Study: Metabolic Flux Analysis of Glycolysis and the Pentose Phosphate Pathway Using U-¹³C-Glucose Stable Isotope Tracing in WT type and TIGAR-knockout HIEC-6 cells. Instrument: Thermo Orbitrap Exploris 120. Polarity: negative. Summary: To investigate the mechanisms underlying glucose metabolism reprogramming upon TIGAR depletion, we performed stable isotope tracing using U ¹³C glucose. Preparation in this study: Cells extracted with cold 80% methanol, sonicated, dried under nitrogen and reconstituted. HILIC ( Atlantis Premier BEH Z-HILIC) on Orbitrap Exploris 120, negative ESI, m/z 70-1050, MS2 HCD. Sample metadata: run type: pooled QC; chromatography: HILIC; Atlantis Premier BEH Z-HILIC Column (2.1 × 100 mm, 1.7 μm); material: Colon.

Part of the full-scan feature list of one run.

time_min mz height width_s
0.08 141.0170 8.1e5 3
0.08 114.9343 4.1e5 3
0.08 73.0295 4.0e5 4
0.09 136.8917 9.1e5 11
0.09 101.0608 2.6e5 2
0.14 101.0608 2.7e5 3
0.19 101.0608 2.8e5 6
0.20 116.9285 7.8e6 4
0.23 146.9659 3.2e5 4
0.27 101.0608 2.7e5 3
0.32 101.0608 2.7e5 4
0.33 116.9285 8.8e6 5
0.33 136.8918 1.2e6 5
0.33 135.8948 4.2e5 16
0.35 93.0206 8.2e5 21
0.35 118.9269 3.3e5 9
0.36 116.9285 1.1e7 2
0.38 155.0269 9.3e5 2
0.40 152.0353 3.2e5 2
0.40 101.0608 2.9e5 4
0.42 135.0452 1.9e6 2
0.42 144.0455 3.9e5 2
0.43 151.0401 5.8e5 2
0.44 121.0295 3.3e6 1
0.46 84.9906 5.2e5 2
0.47 116.9285 7.0e6 6
0.50 98.9490 3.7e5 2
0.51 157.1233 1.4e7 2
0.51 73.0295 3.9e5 4
0.51 93.0206 1.1e6 34
0.52 101.0608 2.7e5 3
0.54 143.1077 5.9e6 2
0.55 155.1077 4.4e5 3
0.56 73.0295 3.8e5 6
0.56 141.0921 3.6e5 1
0.56 101.0608 2.8e5 5
0.56 129.0921 4.3e5 6
0.56 94.0298 4.3e5 2
0.56 134.0472 3.0e5 13
0.61 112.9856 2.1e6 4
0.63 146.9659 4.1e5 7
0.67 116.9285 7.2e6 9
0.67 114.9341 3.9e5 11
0.68 135.8950 3.0e5 3
0.69 116.9285 7.5e6 7
0.70 146.9659 4.0e5 6
0.74 101.0608 2.6e5 3
0.75 73.0295 3.7e5 3
0.77 101.0608 4.2e5 2
0.78 129.0557 9.0e5 2
0.79 115.0765 4.4e5 5
0.80 101.0608 5.9e5 6
0.80 114.9344 3.7e5 2
0.81 136.8918 8.3e5 7
0.81 73.0295 3.7e5 2
0.84 73.0295 3.6e5 8
0.87 129.0557 1.4e6 5
0.89 114.9345 2.9e5 3
0.91 146.9659 3.8e5 8
0.91 149.0608 2.7e5 7
0.95 73.0295 3.8e5 5
0.95 150.0560 3.4e5 5
0.96 116.9285 7.1e6 8
1.03 146.9659 3.4e5 4
1.07 101.0608 9.2e5 3
1.07 73.0295 3.6e5 6
1.08 135.8948 3.3e5 14
1.10 139.0764 7.9e5 4
1.10 136.8918 9.1e5 16
1.11 101.0608 1.2e6 3
1.11 93.0206 7.3e5 4
1.13 116.9285 5.7e6 4
1.13 146.9659 2.9e5 4
1.15 114.9344 3.2e5 2
1.16 146.9659 3.6e5 2
1.18 134.0472 3.6e5 5
1.18 114.9344 3.1e5 2
1.20 116.9285 6.2e6 4
1.20 93.0206 7.2e5 16
1.20 146.9659 3.7e5 2
1.22 116.9285 6.3e6 4
1.22 136.8917 7.0e5 4
1.24 73.0295 3.4e5 2
1.25 82.9541 9.0e5 2
1.25 84.9512 3.2e5 2
1.28 146.9659 3.9e5 4
1.31 73.0295 3.4e5 4
1.34 146.9659 3.9e5 2
1.34 73.0295 3.4e5 3
1.36 126.9050 2.0e6 2
1.38 116.9285 6.0e6 4
1.40 93.0208 6.4e5 2
1.40 135.0312 8.1e5 3
1.41 73.0295 3.1e5 2
1.42 146.9659 4.0e5 4
1.43 121.0295 8.6e5 2
1.44 93.0206 7.1e5 13
1.44 112.0517 6.1e5 5
1.44 114.9344 3.3e5 3
1.44 73.0295 3.1e5 6
1.45 116.9285 6.5e6 4
1.45 121.0295 1.2e6 3
1.45 136.8917 5.4e5 4
1.46 114.9341 3.5e5 23
1.48 146.9659 4.0e5 4
1.56 73.0295 3.1e5 7
1.60 146.9659 1.3e6 5
1.65 134.8946 1.3e6 15
1.65 73.0295 2.8e5 3
1.67 116.9285 4.3e6 6
1.69 85.0295 3.5e5 2
1.69 129.0193 2.8e5 3
1.69 73.0295 2.6e5 2
1.70 93.0206 6.0e5 14
1.70 117.9287 4.8e5 22
1.77 146.9659 4.7e5 2
1.78 85.0043 2.7e5 12
1.82 151.0261 7.3e5 3
1.86 146.9659 5.1e5 6
1.90 93.0206 5.0e5 15
1.91 117.0557 3.2e5 4
1.96 85.0043 2.9e5 8
2.05 85.0043 2.8e5 3
2.11 85.0043 3.2e5 2
2.13 115.9207 3.4e5 1
2.14 85.0043 3.1e5 6
2.15 116.9285 3.0e6 6
2.15 100.9336 1.2e6 3
2.15 115.9207 1.2e6 3
2.15 136.8917 5.6e5 6
2.15 147.0451 5.1e5 4
2.17 93.0206 7.0e5 6
2.17 115.0401 6.0e5 3
2.26 84.9906 3.5e5 4
2.27 146.9659 1.2e6 8
2.27 100.9336 8.5e5 3
2.27 115.9207 8.2e5 2
2.28 130.0872 9.1e7 3
2.28 131.0906 6.0e6 3
2.28 116.9285 4.3e6 7
2.28 117.9286 4.9e5 3
2.28 80.0016 4.4e5 3
2.28 118.0159 3.3e5 5
2.28 146.0346 3.1e5 6
2.28 85.0043 2.6e5 2
2.29 120.0316 3.8e6 6
2.29 93.0206 1.9e6 6
2.29 115.9208 6.9e5 2
2.29 135.0424 5.0e5 6
2.29 96.0203 4.5e5 3
2.29 121.0155 3.6e5 3
2.31 85.0043 3.3e5 5
2.31 84.9907 3.8e5 5
2.35 85.0043 3.1e5 4
2.41 85.0043 3.1e5 4
2.46 132.0124 3.2e6 4
2.46 146.9659 8.2e5 8
2.46 121.0156 3.5e5 4
2.46 84.9906 3.0e5 3
2.47 130.0873 6.8e7 4
2.47 100.9336 9.0e5 4
2.47 115.9207 8.7e5 4
2.47 118.0159 2.8e5 5
2.47 94.9808 2.7e5 3
2.47 131.0844 2.6e5 4
2.47 116.9285 3.6e6 11
2.47 117.9287 4.5e5 14
2.47 96.0203 4.4e5 5
2.47 135.0424 4.3e5 5
2.47 80.0016 4.3e5 6
2.48 136.8916 6.0e5 10
2.49 134.8946 1.9e6 17
2.51 121.0156 2.9e5 6
2.57 153.0669 3.5e5 3
2.57 85.0043 2.9e5 5
2.61 141.0169 1.2e6 68
2.61 146.9659 7.3e5 4
2.61 85.0043 3.0e5 4
2.63 136.8917 4.3e5 3
2.67 85.0043 3.2e5 3
2.68 116.9285 2.4e6 9
2.68 136.8917 6.3e5 3
2.68 152.0023 7.7e5 4
2.68 151.0611 4.8e5 3
2.68 89.0244 3.1e5 14
2.68 100.0404 3.0e5 2
2.70 148.0437 5.8e6 4
2.70 146.9659 8.8e5 6
2.70 136.8917 6.8e5 3
2.70 100.9336 6.5e5 3
2.70 115.9207 5.9e5 3
2.70 100.0404 4.4e5 3
2.74 85.0043 2.8e5 6
2.75 141.0169 1.1e6 4
2.78 89.0243 6.2e7 2
2.78 71.0139 3.4e5 2
2.79 87.0088 5.6e5 2
2.79 71.0138 4.2e5 2
2.79 115.0208 3.1e5 6
2.80 89.0243 8.4e7 1
2.80 88.0404 6.0e5 5
2.81 78.9189 8.6e5 3
2.81 80.9168 8.5e5 3
2.81 87.0088 6.1e5 3
2.81 130.0510 4.0e5 3
2.81 118.0159 3.0e5 3
2.81 92.0344 1.3e6 3
2.81 71.0139 4.8e5 2
2.82 89.0243 8.2e7 1
2.82 78.9189 7.0e5 2
2.82 135.0424 4.8e5 10
2.82 96.0203 4.8e5 5
2.82 80.0016 4.5e5 3
2.82 121.0156 4.0e5 4
2.82 84.9907 3.4e5 4
2.82 117.0207 3.1e5 11
2.83 118.0159 3.1e5 3
2.83 146.9659 4.0e5 2
2.84 89.0243 5.8e7 2
2.86 89.0243 3.5e7 3
2.86 96.0203 3.9e5 12
2.87 116.9285 2.2e6 5
2.87 80.0016 3.5e5 9
2.87 85.0043 2.8e5 5
2.88 136.8917 4.5e5 5
2.90 73.0295 3.9e5 2
2.90 103.0400 3.3e5 2
2.93 90.0277 3.7e5 2
2.95 136.8917 4.4e5 3
2.95 85.0043 3.0e5 5
2.96 90.0277 3.0e5 9
2.98 146.9659 4.4e5 3
3.03 146.9659 5.9e5 3
3.03 116.0717 2.0e7 5
3.03 117.0750 1.1e6 5
3.03 139.9845 4.1e5 2
3.03 100.9336 3.5e5 4
3.03 80.0016 3.0e5 3
3.03 121.0155 2.6e5 4
3.04 135.0426 3.1e5 4
3.05 135.0424 3.3e5 7
3.05 96.0203 3.2e5 12
3.05 80.0016 3.0e5 6
3.06 116.9285 2.9e6 6
3.12 134.8946 3.3e6 5
3.12 136.8917 1.1e6 5
3.12 135.8948 3.8e5 5
3.14 116.9285 5.6e6 7
3.14 117.9287 6.4e5 10
3.14 114.9341 2.9e5 7
3.15 85.0043 3.0e5 5
3.21 114.0560 7.6e6 3
3.21 85.0043 3.1e5 5
3.27 146.9659 6.1e5 12
3.30 146.0458 3.5e5 3
3.32 85.0043 2.8e5 5
3.35 158.9390 6.9e5 33
3.36 141.0169 1.4e6 34
3.37 85.0043 3.1e5 1
3.38 134.8946 5.1e7 1
3.38 136.8917 1.7e7 1
3.38 135.8947 5.8e6 1
3.38 132.9003 2.6e6 1
3.38 153.8685 7.3e5 1
3.38 138.8900 4.6e5 1
3.38 155.8656 4.2e5 1
3.39 96.9696 9.4e5 2
3.39 78.9590 6.5e5 2
3.39 99.9258 2.9e6 2
3.39 96.0203 4.2e5 3
3.39 100.9259 3.3e5 2
3.39 118.0159 2.8e5 2
3.43 96.0203 4.3e5 2
3.45 96.9696 4.8e5 3
3.45 73.0295 2.8e5 3
3.45 99.9258 4.9e6 3
3.45 137.8917 1.0e6 2
3.47 94.9250 8.6e5 3
3.47 80.0016 6.3e5 5
3.47 96.0203 6.2e5 4
3.47 78.9590 4.5e5 1
3.47 136.8630 4.4e5 8
3.47 112.9993 3.2e5 11
3.47 134.8653 1.2e6 8
3.47 84.9906 4.6e5 4
3.47 136.0264 2.9e5 11
3.48 132.8678 1.5e6 8
3.48 116.9285 1.5e6 4
3.48 84.0454 3.4e5 6
3.48 97.9313 2.9e5 7
3.49 128.0353 1.3e8 5
3.49 99.9258 5.9e6 2
3.49 92.9280 1.4e6 5
3.49 134.8996 7.3e5 8
3.49 100.9259 6.8e5 7
3.49 129.0324 5.3e5 6
3.49 82.9541 5.1e5 5
3.50 102.0196 3.0e5 9
3.51 136.8917 2.3e7 3
3.51 96.9696 7.5e5 4
3.51 116.0353 6.1e5 4
3.51 74.0247 5.0e5 4
3.51 116.0718 4.9e5 6
3.51 73.0295 3.8e5 2
3.51 142.0510 3.5e5 10
3.51 94.9251 1.2e6 3
3.51 78.9592 6.2e5 3
3.51 117.0193 5.5e5 8
3.51 82.9541 5.2e5 4
3.52 92.9280 1.8e6 4
3.52 128.8921 9.2e5 7
3.52 134.8876 6.3e5 3
3.52 135.0424 6.1e5 11
3.52 108.9019 4.6e5 2
3.52 146.8666 3.5e5 11
3.53 129.0387 2.4e6 2
3.53 146.0458 1.5e6 2
3.53 96.9696 9.4e5 2
3.53 116.0353 8.8e5 3
3.53 74.0247 7.2e5 4
3.53 144.8696 3.9e5 11
3.53 73.0295 3.7e5 2
3.53 98.0248 3.1e5 6
3.53 80.9652 3.0e5 4
3.53 96.9221 2.7e5 6
3.53 94.9250 1.3e6 2
3.53 130.8893 1.1e6 8
3.53 78.9590 7.0e5 3
3.53 114.9493 3.4e5 7
3.55 158.9391 2.3e6 6
3.55 96.9696 8.6e5 2
3.55 145.0267 4.3e5 10
3.55 117.9287 3.6e5 5
3.55 112.0153 3.3e5 11
3.55 89.0244 3.5e6 10
3.55 93.0206 2.6e6 11
3.55 138.8900 1.1e6 3
3.55 80.0016 7.1e5 3
3.55 146.0345 4.4e5 11
3.55 104.0128 4.1e5 10
3.55 119.0236 3.4e5 10
3.55 109.0156 3.0e5 11
3.56 134.8946 1.1e8 6
3.56 136.8917 3.9e7 4
3.56 135.8947 1.3e7 6
3.56 132.9003 5.5e6 6
3.56 120.0316 4.9e6 11
3.56 108.9020 1.9e6 3
3.56 110.8990 1.4e6 3
3.56 84.9906 5.0e5 5
3.56 118.0160 4.2e5 11
3.56 144.0316 3.2e5 11
3.56 98.9490 3.1e5 6
3.57 153.8685 9.5e5 3
3.57 116.0717 6.6e5 4
3.57 121.0155 5.4e5 10
3.57 112.9225 5.1e5 5
3.57 114.0560 3.8e5 6
3.57 116.9285 4.2e6 6
3.57 130.0873 1.1e6 17
3.57 141.0168 5.3e5 2
3.57 117.9287 4.2e5 1
3.57 156.9122 2.9e5 10
3.59 85.0294 1.7e6 3
3.59 113.0244 1.4e6 4
3.59 112.9856 8.1e5 11
3.59 85.0043 5.1e5 11
3.59 112.9225 4.9e5 3
3.59 87.0087 3.3e5 2
3.59 75.0087 3.0e5 10
3.60 132.9464 3.4e5 4
3.62 156.9908 6.0e6 5
3.64 143.0349 2.6e5 4
3.66 85.0294 2.4e6 3
3.66 113.0244 2.0e6 5
3.66 101.0244 9.0e5 6
3.66 87.0087 4.3e5 7
3.66 73.0295 4.2e5 3
3.66 143.0349 3.9e5 5
3.66 95.0138 3.5e5 3
3.67 71.0138 1.9e6 2
3.67 141.0169 1.1e6 8
3.67 85.0043 3.5e5 3
3.69 89.0244 2.1e6 3
3.70 71.0138 1.5e6 2
3.70 95.0138 2.8e5 3
3.72 71.0139 1.4e6 2
3.72 73.0294 3.4e5 2
3.72 128.0353 1.7e6 8
3.72 112.9225 2.9e5 8
3.75 141.0169 1.4e6 3
3.75 116.9285 7.5e5 3
3.75 119.0170 4.6e5 2
3.77 85.0043 5.7e5 6
3.78 98.9490 5.2e5 2
3.81 116.9285 3.1e6 3
3.82 89.0245 1.4e6 4
3.84 136.8917 1.2e6 3
3.87 116.9285 3.7e6 5
3.87 117.9287 4.0e5 7
